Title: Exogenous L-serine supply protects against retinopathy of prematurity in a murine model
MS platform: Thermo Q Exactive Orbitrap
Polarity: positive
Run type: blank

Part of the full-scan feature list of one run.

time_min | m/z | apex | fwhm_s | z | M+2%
6.70 | 133.076 | 7.5e3 | 80 | - | -
6.70 | 93.070 | 6.9e3 | 16 | - | -
6.70 | 309.226 | 6.4e3 | 15 | - | -
6.70 | 141.091 | 5.6e3 | 22 | - | -
6.70 | 126.022 | 5.6e3 | 22 | - | -
6.72 | 474.893 | 1.1e4 | 193 | - | -
6.72 | 141.077 | 7.1e3 | 37 | - | -
6.72 | 228.170 | 6.3e3 | 11 | - | -
6.72 | 172.133 | 6.3e3 | 36 | - | -
6.72 | 350.073 | 6.1e3 | 13 | - | -
6.72 | 179.092 | 6.0e3 | 29 | - | -
6.72 | 159.157 | 5.6e3 | 15 | - | -
6.72 | 167.092 | 5.6e3 | 27 | - | -
6.75 | 150.026 | 7.7e3 | 172 | - | -
6.75 | 139.075 | 7.1e3 | 17 | - | -
6.75 | 279.231 | 6.6e3 | 20 | - | -
6.75 | 134.117 | 6.2e3 | 14 | - | -
6.75 | 108.081 | 6.2e3 | 53 | - | -
6.75 | 225.195 | 6.1e3 | 36 | - | -
6.77 | 209.153 | 7.5e3 | 48 | - | -
6.77 | 111.117 | 6.7e3 | 90 | - | -
6.77 | 167.025 | 6.6e3 | 28 | - | -
6.77 | 179.106 | 6.3e3 | 38 | - | -
6.79 | 130.185 | 3.8e4 | 11 | - | -
6.79 | 145.013 | 3.7e4 | 13 | - | -
6.81 | 216.035 | 7.3e3 | 81 | - | -
6.83 | 130.132 | 3.0e4 | 12 | - | -
6.83 | 165.075 | 1.1e4 | 17 | - | -
6.88 | 150.055 | 8.4e3 | 42 | - | -
6.88 | 115.050 | 8.3e3 | 47 | - | -
6.88 | 185.117 | 7.6e3 | 41 | - | -
6.88 | 169.086 | 7.0e3 | 26 | - | -
6.88 | 193.122 | 6.3e3 | 82 | - | -
6.88 | 148.039 | 5.9e3 | 9 | - | -
6.88 | 388.341 | 5.8e3 | 15 | - | -
6.88 | 308.026 | 5.8e3 | 32 | - | -
6.88 | 252.125 | 5.6e3 | 46 | - | -
6.90 | 149.092 | 2.9e4 | 15 | - | -
6.90 | 142.086 | 1.6e4 | 60 | - | -
6.90 | 182.102 | 8.3e3 | 16 | - | -
